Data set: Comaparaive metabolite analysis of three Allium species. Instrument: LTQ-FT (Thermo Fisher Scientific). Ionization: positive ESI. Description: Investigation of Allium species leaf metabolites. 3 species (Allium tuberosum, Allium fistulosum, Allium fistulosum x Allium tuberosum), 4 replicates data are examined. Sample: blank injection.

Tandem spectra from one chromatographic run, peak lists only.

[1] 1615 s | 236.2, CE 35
ProductMz  Int. %
166.1  100
86.1  87
87.1  47
151.2  9
221.0  4

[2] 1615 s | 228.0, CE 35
ProductMz  Int. %
187.0  100
211.2  71
212.1  29
209.2  24
207.0  24
210.1  17
165.1  11
218.5  8
207.7  8
215.8  6
200.2  6
199.2  6
167.1  6
88.1  6
95.1  5
177.3  5
205.0  4
191.3  4
213.1  4
174.2  4
102.3  4
186.1  4
227.9  3
130.2  3

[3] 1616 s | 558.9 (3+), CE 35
ProductMz  Int. %
471.8  100
462.4  84
509.4  13
546.7  13
465.6  12
503.8  11
547.4  9
456.4  9
503.2  7
707.0  7
543.8  6
537.6  5
497.9  4
497.1  4
583.3  3

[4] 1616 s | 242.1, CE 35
ProductMz  Int. %
201.1  100
224.2  59
204.1  48
168.3  42
214.1  35
223.2  32
185.2  27
109.0  24
233.2  22
234.0  21
206.0  19
171.2  18
160.0  18
197.1  17
184.1  17
200.1  17
205.1  16
138.3  16
159.4  13
143.1  12
221.1  12
195.0  12
169.2  11
121.4  11
198.4  10
144.2  9
196.1  9
237.0  9
172.3  9
186.2  8
102.3  8
225.0  8
207.1  8
173.1  8
177.3  8
214.9  7

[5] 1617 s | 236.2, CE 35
ProductMz  Int. %
166.2  100
86.1  82
87.1  43
151.0  8
221.2  4

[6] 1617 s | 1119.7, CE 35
ProductMz  Int. %
1043.5  100
1103.7  59
905.5  40
1096.2  24
807.4  20

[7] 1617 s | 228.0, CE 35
ProductMz  Int. %
186.9  100
212.1  24
211.1  16
210.3  9
209.4  8
207.1  5
88.1  4

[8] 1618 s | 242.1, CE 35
ProductMz  Int. %
201.0  100
224.2  68
157.1  62
233.0  60
222.9  59
171.3  44
197.9  43
204.0  39
206.0  36
230.0  35
199.3  31
221.2  28
219.2  27
212.1  26
168.2  23
234.1  23
205.3  22
210.1  22
185.4  19
220.1  17
143.3  16
195.9  15
180.0  12
108.2  11
213.7  11
85.9  11
169.0  10
148.1  10
150.1  10
164.2  10
170.2  10
120.2  9
153.1  8
102.2  7
142.2  7
122.4  7

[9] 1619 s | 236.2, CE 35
ProductMz  Int. %
166.1  100
86.1  73
87.2  48
151.2  9

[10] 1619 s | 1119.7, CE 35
ProductMz  Int. %
1110.9  100
1101.2  93
776.0  47
464.1  46
757.4  40
905.4  35
1119.5  12

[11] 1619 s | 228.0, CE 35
ProductMz  Int. %
187.0  100
212.0  43
211.0  36
210.1  17
209.1  12
207.1  9
216.1  8
88.2  7
191.1  6
213.2  6
102.3  5
220.0  5
193.2  5
172.3  4
116.2  4
109.2  4
195.2  4
165.2  4
121.1  4
200.1  4
182.1  4
198.0  3
183.1  3
130.2  3
166.1  3

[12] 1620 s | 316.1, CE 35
ProductMz  Int. %
298.2  100
297.4  89
270.2  89
273.1  84
288.2  63
261.1  60
274.8  58
293.2  48
313.3  44
295.3  42
271.2  28
287.5  26
285.2  24
307.4  24
113.3  19
294.2  19
267.2  18
255.3  17
299.9  14
218.5  13
231.0  13
217.3  12
165.0  11
124.1  11
239.3  10
280.1  10
286.2  9
230.2  9
284.1  9
300.7  9
252.2  8
301.9  8
257.0  8
290.3  8
216.2  7
272.1  7

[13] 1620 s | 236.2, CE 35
ProductMz  Int. %
166.1  100
86.1  90
87.2  49
151.1  9

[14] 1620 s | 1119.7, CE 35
ProductMz  Int. %
831.3  100
763.8  46
682.3  25

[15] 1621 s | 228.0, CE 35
ProductMz  Int. %
187.0  100
211.1  49
212.2  43
210.1  21
207.1  16
209.3  14
191.4  9
200.0  8
116.1  8
165.1  8
88.0  7
102.2  7
185.4  6
172.2  5
199.0  5
184.0  5
166.1  5
182.1  4
149.3  4
158.3  4
215.6  3

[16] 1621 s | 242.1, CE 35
ProductMz  Int. %
224.2  100
201.1  82
214.1  45
223.4  38
185.3  31
121.2  24
186.2  20
221.0  18
204.1  17
225.2  16
222.4  16
210.2  14
167.0  12
176.0  10
199.3  10
116.1  9
200.1  9
242.1  9
157.2  9
212.6  9
227.1  8
170.1  8
233.0  8
195.6  7
213.3  7
76.9  7
96.1  6
109.3  6
168.1  6
118.0  6
74.2  5
156.1  5
205.8  5
202.2  5
208.9  5
187.1  5

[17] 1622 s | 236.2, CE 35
ProductMz  Int. %
166.2  100
86.1  99
87.1  50
151.0  9
221.1  4

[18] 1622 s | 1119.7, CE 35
ProductMz  Int. %
1092.3  100
1097.6  80
954.9  31
1090.5  23
988.0  16

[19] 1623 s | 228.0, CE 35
ProductMz  Int. %
187.0  100
212.1  23
211.1  16
210.2  14
209.1  5
102.2  5
193.3  3
184.1  3

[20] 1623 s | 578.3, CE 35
ProductMz  Int. %
549.6  100
569.5  91
549.0  50
520.6  18
307.3  12
568.7  12
521.3  11
457.0  8
556.2  7
367.3  6
416.1  6
490.7  5
547.4  4
448.3  4
267.1  4
499.8  4
458.0  3

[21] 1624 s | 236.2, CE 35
ProductMz  Int. %
166.2  100
86.1  90
87.2  47
151.2  9
221.3  4

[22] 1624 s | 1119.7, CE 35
ProductMz  Int. %
1053.1  100
1101.3  52
1076.1  35
740.4  34
663.9  13
1089.3  7

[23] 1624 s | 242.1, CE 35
ProductMz  Int. %
201.1  100
224.3  44
170.3  27
174.8  21
172.7  20
221.4  17
219.2  16
204.3  16
214.0  16
205.0  15
199.1  14
196.0  14
233.3  13
211.2  11
157.0  9
197.8  8
217.7  8
223.1  7
184.6  7
197.1  7
181.9  7
99.2  7
140.1  7
209.2  6
208.1  6
139.0  5
234.6  5
130.2  5
186.2  5
149.2  5
167.1  5
107.2  4
129.2  4
210.3  3
206.2  3
212.3  3

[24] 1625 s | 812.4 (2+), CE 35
ProductMz  Int. %
737.2  100
681.0  39
789.1  28
738.1  28
680.2  18
666.8  14
723.2  13
1165.7  12
794.2  12
1166.6  11
802.9  10
1067.5  6
728.7  5
1222.7  5
1164.6  5
1223.6  5
1167.6  5
682.1  5
1066.6  4
667.7  4

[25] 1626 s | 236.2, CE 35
ProductMz  Int. %
166.1  100
86.1  85
87.2  49
151.1  11
221.2  4

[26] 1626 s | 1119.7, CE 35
ProductMz  Int. %
762.6  100
783.8  77
744.1  47

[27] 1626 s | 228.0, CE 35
ProductMz  Int. %
186.9  100
212.1  21
211.1  19
210.2  9
207.0  8
209.0  4

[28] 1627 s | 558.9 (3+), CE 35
ProductMz  Int. %
471.7  100
462.6  79
547.2  22
503.5  15
465.7  9
456.4  9
546.4  8
461.8  7
543.8  7
509.2  7
707.1  6
466.5  5
583.4  4
537.3  4
497.9  4
472.8  4
693.0  3
680.4  3

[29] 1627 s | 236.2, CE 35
ProductMz  Int. %
166.1  100
86.1  84
87.1  50
151.0  8

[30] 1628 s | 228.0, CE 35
ProductMz  Int. %
186.9  100
211.0  77
212.1  65
207.1  31
209.1  26
210.1  25
218.6  18
191.2  9
205.0  9
88.1  9
214.0  8
199.2  7
184.2  7
192.4  6
213.1  6
165.2  6
207.9  5
116.2  5
149.2  5
158.2  5
195.1  5
182.0  4
219.5  4
133.3  4
167.2  4
134.0  4
95.2  4
102.2  3
128.1  3
121.3  3
198.1  3
148.3  3
